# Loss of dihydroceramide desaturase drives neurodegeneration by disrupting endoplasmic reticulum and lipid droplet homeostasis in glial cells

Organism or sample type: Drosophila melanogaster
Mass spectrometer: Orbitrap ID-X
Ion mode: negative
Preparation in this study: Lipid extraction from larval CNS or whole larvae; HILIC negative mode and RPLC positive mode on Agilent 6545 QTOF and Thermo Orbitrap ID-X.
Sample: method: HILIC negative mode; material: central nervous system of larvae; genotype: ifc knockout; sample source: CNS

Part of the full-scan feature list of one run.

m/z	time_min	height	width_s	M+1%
154.947	8.31	5.1e3	21	-
106.041	8.31	3.8e3	15	-
143.915	8.31	2.8e3	27	-
81.046	8.31	2.3e3	8	-
244.953	8.31	2.2e3	11	-
172.958	8.34	5.3e3	19	-
164.071	8.34	4.7e3	11	-
125.900	8.34	4.2e3	25	-
160.025	8.34	3.2e3	42	-
132.057	8.34	2.5e3	13	-
194.906	8.38	1.7e4	25	-
99.926	8.38	1.0e4	31	-
75.009	8.38	4.9e3	96	-
76.970	8.38	4.9e3	19	-
127.051	8.38	3.5e3	25	-
142.041	8.38	3.1e3	8	-
191.019	8.41	6.1e3	8	-
117.929	8.41	4.2e3	17	-
85.029	8.41	3.7e3	17	-
143.035	8.41	3.5e3	15	-
111.056	8.41	3.4e3	25	-
112.040	8.41	3.0e3	29	-
105.046	8.41	2.7e3	54	-
195.906	8.41	2.5e3	23	-
173.047	8.41	2.0e3	25	-
150.056	8.41	2.0e3	65	-
91.030	8.44	2.4e4	10	-
88.040	8.44	9.6e3	25	-
172.958	8.44	6.7e3	19	-
120.057	8.44	3.7e3	15	-
158.036	8.44	3.4e3	21	-
130.931	8.44	3.1e3	21	-
86.025	8.44	3.1e3	11	-
196.938	8.44	2.8e3	8	-
100.040	8.44	2.8e3	13	-
116.934	8.44	2.4e3	8	-
169.098	8.44	2.4e3	15	-
170.036	8.44	2.3e3	63	-
93.035	8.44	2.3e3	10	-
146.046	8.44	2.0e3	19	-
130.087	8.47	2.3e4	113	-
157.052	8.47	1.2e4	13	-
255.229	8.47	1.2e4	42	11
135.045	8.47	8.5e3	29	14
144.975	8.47	6.5e3	128	-
172.063	8.47	6.0e3	73	-
166.957	8.47	5.3e3	25	-
96.977	8.47	4.9e3	228	-
235.954	8.47	4.6e3	52	-
181.052	8.47	4.3e3	149	-
144.020	8.47	3.6e3	38	-
107.934	8.47	3.4e3	11	-
158.944	8.47	3.1e3	38	-
81.046	8.47	2.7e3	11	-
123.056	8.47	2.6e3	32	-
224.916	8.47	2.3e3	29	-
180.952	8.47	2.2e3	42	-
174.947	8.47	2.1e3	32	-
136.962	8.47	2.1e3	42	-
199.170	8.47	2.0e3	40	-
146.966	8.47	1.9e3	8	-
162.067	8.47	1.8e3	15	-
99.019	8.50	9.6e3	38	-
129.056	8.50	3.8e3	44	-
124.040	8.50	3.7e3	15	-
175.025	8.50	3.2e3	11	-
162.893	8.50	2.4e3	21	-
118.951	8.50	2.4e3	30	-
245.093	8.50	2.4e3	178	-
187.098	8.50	2.2e3	55	-
173.047	8.50	2.2e3	38	-
144.066	8.50	2.1e3	38	-
122.967	8.50	2.1e3	32	-
113.024	8.50	1.9e3	55	-
85.004	8.50	1.9e3	13	-
145.041	8.50	1.8e3	29	-
142.051	8.54	5.8e3	42	-
189.040	8.54	3.4e3	8	-
85.029	8.54	3.3e3	29	-
93.035	8.54	2.4e3	10	-
74.994	8.54	2.3e3	25	-
160.051	8.54	2.2e3	46	-
157.087	8.54	2.1e3	86	-
161.047	8.54	2.0e3	44	-
744.085	8.54	1.9e3	8	-
91.030	8.57	2.3e4	6	-
123.946	8.57	3.7e3	13	-
108.020	8.57	3.4e3	38	-
142.041	8.57	3.3e3	11	-
604.071	8.57	3.1e3	8	-
160.892	8.57	2.3e3	15	-
146.036	8.57	2.2e3	105	-
129.030	8.57	2.1e3	13	-
156.057	8.57	2.1e3	63	-
110.036	8.57	2.0e3	19	-
159.894	8.57	1.9e3	17	-
135.056	8.57	1.9e3	32	-
240.871	8.60	4.2e3	21	-
120.057	8.60	3.7e3	25	-
87.045	8.60	3.1e3	19	-
